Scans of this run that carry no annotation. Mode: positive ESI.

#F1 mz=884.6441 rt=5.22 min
184.073 10
724.536 4
808.580 100
826.589 55
884.638 46

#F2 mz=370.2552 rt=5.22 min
88.113 3
118.920 3
135.119 2
136.932 2
162.946 20
166.058 2
184.072 3
222.020 5
239.135 2
240.028 2
252.150 1
262.253 16
271.165 1
294.211 1
325.282 2
335.309 2
352.236 2
353.277 2
353.340 9
355.250 2
361.251 23
370.259 100

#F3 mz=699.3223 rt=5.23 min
59.062 6
184.072 49
516.460 29
516.476 43
595.160 25
639.143 6
640.462 13
654.482 26
664.466 33
664.487 20
682.372 33
682.397 100

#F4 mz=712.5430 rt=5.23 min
184.072 31
540.474 18
664.461 31
701.554 100
712.536 71

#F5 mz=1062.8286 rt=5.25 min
184.072 11
664.431 5
701.555 100
723.536 45
724.531 13
1062.832 39

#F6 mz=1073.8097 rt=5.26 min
540.472 5
664.469 6
723.538 100
724.536 10
1073.804 77

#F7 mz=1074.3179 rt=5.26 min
540.482 8
664.469 13
665.473 6
723.542 92
723.582 4
724.541 51
1074.321 100

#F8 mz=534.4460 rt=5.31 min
88.079 2
88.114 7
106.088 18
165.090 14
184.076 1
205.115 1
262.249 1
429.378 2
432.357 1
439.122 1
517.481 1
534.451 100

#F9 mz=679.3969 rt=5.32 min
59.063 56
184.071 100
185.076 32
186.079 12
621.345 36

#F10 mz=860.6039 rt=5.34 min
262.253 8
264.268 3
413.266 8
414.266 9
500.481 5
518.490 49
536.497 9
600.503 4
801.533 4
802.526 8
842.589 63
860.602 100

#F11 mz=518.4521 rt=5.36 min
88.113 29
167.074 2
264.267 4
431.347 15
459.228 1
500.491 2
518.455 100

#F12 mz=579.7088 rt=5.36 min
59.064 18
88.113 41
132.139 20
445.367 4
462.408 15
498.452 4
526.465 27
544.455 12
544.486 26
562.489 37
564.442 20
579.714 100

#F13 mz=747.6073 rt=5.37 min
184.073 25
689.557 100
747.604 16

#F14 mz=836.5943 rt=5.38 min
184.073 16
778.534 100
818.602 28
836.598 81

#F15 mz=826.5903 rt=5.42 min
184.073 18
643.464 5
767.460 6
808.582 95
826.583 100

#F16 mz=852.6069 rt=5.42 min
184.073 17
575.501 8
834.599 98
852.604 100

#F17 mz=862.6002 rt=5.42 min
184.073 11
804.548 100
844.616 5
862.598 46

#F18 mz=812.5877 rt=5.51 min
184.073 19
752.513 4
754.533 100
794.599 31
812.600 62

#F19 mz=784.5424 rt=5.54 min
184.073 18
219.174 100
601.476 5
625.519 14
725.464 4
766.555 48

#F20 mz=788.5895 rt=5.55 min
184.073 12
730.534 100
770.601 4
788.584 45

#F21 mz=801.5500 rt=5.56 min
203.143 9
219.173 100
220.145 7
728.459 14
784.519 45
801.545 56

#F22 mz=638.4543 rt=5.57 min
88.114 44
453.119 5
509.184 19
565.247 15
621.307 100

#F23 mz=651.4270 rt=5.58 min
59.063 5
100.118 5
101.108 27
339.285 4
340.296 4
598.472 18
598.498 16
615.491 6
616.499 100
634.392 14
634.466 8

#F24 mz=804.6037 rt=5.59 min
184.073 57
219.174 92
220.177 100
221.180 46
222.182 8
621.476 4
731.469 6
745.462 6
787.531 41

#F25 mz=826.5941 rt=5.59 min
184.073 19
808.580 98
826.587 100

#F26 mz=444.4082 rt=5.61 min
71.088 4
121.102 6
139.111 12
185.117 84
203.123 4
297.242 15
315.182 5
315.259 20
427.302 5
427.323 5
427.378 100

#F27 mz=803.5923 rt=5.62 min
219.174 100
220.177 87
221.180 30
620.471 5
730.468 6
744.461 5
786.529 45

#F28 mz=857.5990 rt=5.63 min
74.099 3
184.072 8
756.549 43
757.559 7
813.511 3
839.625 5
857.589 100

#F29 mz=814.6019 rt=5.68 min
184.074 12
756.552 100
814.599 31

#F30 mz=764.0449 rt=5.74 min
184.071 31
185.074 7
444.224 13
474.288 10
542.496 28
619.455 15
652.453 5
666.460 16
666.489 6
667.474 5
703.541 8
703.575 20
704.501 5
704.576 32
705.578 82
725.550 51
725.589 7
726.550 29
734.034 35
742.480 4
743.467 7
764.042 100

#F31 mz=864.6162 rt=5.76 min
184.073 10
806.564 100
846.618 6
864.618 27

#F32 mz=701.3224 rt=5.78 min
119.086 7
184.074 100
550.403 6
666.500 10
684.467 17

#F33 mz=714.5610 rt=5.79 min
184.073 30
542.487 14
573.483 62
666.479 27
703.568 100

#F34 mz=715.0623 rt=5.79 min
184.073 51
542.484 17
543.491 11
573.481 5
574.486 6
666.481 35
667.487 22
703.570 100
704.574 99
715.057 48

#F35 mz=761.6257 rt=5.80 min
184.072 24
703.570 100
761.619 25

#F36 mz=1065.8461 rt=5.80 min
184.072 20
666.476 9
703.571 100
725.553 69
782.538 5
782.570 5
783.543 6
783.582 7
1065.841 42

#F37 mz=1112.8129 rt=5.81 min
184.071 5
666.476 3
703.539 6
703.570 43
704.567 9
704.597 6
706.511 3
722.534 3
725.563 17
741.522 6
744.542 9
761.044 5
766.518 2
778.527 7
782.573 23
783.556 9
784.551 6
784.578 10
804.540 5
804.578 2
806.557 8
1112.812 100

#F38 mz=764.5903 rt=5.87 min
184.073 23
623.500 25
706.534 100

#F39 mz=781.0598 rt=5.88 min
184.073 100
185.074 6
721.463 5
756.553 16
757.554 17
778.532 23
779.534 20

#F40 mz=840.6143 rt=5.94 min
184.073 12
782.563 100
840.616 25

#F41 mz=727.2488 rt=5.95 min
544.503 37
586.490 14
668.490 100

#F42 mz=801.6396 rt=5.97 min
184.073 19
219.174 100
585.520 7
783.564 5
784.531 24
801.635 74

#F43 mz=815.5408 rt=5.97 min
184.073 27
732.552 10
757.550 10
806.564 100
807.565 98

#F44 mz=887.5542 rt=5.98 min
341.304 6
627.532 100
829.565 5
887.552 76

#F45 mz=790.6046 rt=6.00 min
184.073 16
369.349 8
649.519 10
732.548 100

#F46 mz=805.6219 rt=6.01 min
184.072 26
622.481 3
732.542 1
745.477 1
746.473 3
782.565 4
805.613 100

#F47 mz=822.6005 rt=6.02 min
184.073 15
764.554 26
804.544 1
806.566 4
822.591 100

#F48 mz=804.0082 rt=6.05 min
184.072 64
185.075 8
603.525 5
621.477 5
782.565 84
783.566 100
784.569 44

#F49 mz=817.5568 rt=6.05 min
184.073 33
645.481 12
758.570 5
759.566 89
769.473 15
806.564 100
807.564 7
808.574 10
809.577 9

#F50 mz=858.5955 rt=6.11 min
184.074 19
758.565 68
759.573 14
785.578 3
858.594 100

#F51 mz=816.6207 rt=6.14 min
184.073 13
758.565 100
816.611 25

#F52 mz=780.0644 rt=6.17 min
184.073 41
185.075 5
575.503 4
597.480 14
721.475 16
758.565 62
759.566 100
760.569 48

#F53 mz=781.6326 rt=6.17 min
146.982 10
184.073 100
576.504 15
597.480 13
598.484 72
721.474 15
722.477 91
758.565 31

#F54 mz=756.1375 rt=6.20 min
125.000 4
184.073 100
185.075 8
694.525 5
753.579 5

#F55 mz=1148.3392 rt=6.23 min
184.074 7
597.493 6
753.581 4
758.563 90
759.580 7
780.549 100
784.594 5
1148.337 38

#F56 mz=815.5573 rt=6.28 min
184.073 6
219.173 3
502.333 2
504.345 3
526.322 2
629.550 5
630.552 36
674.434 3
742.473 1
755.460 2
756.498 3
798.539 3
815.556 100

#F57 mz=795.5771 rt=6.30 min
184.073 18
623.497 12
747.483 14
784.579 100
795.580 45

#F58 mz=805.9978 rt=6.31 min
184.074 49
185.077 6
623.496 12
747.487 14
747.577 4
784.577 61
785.579 100
786.585 30

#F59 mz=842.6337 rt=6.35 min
184.073 11
784.580 100
842.631 20

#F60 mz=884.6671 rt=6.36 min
184.073 17
605.544 8
606.553 12
607.554 30
784.581 100
785.590 18
797.587 7
867.579 9

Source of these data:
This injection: run type: pooled QC
Dataset: Metabolomics Workbench ST000819 - GNPS - Looking for changes in lipid levels with knock out of ACADM (shACADM) (part II)
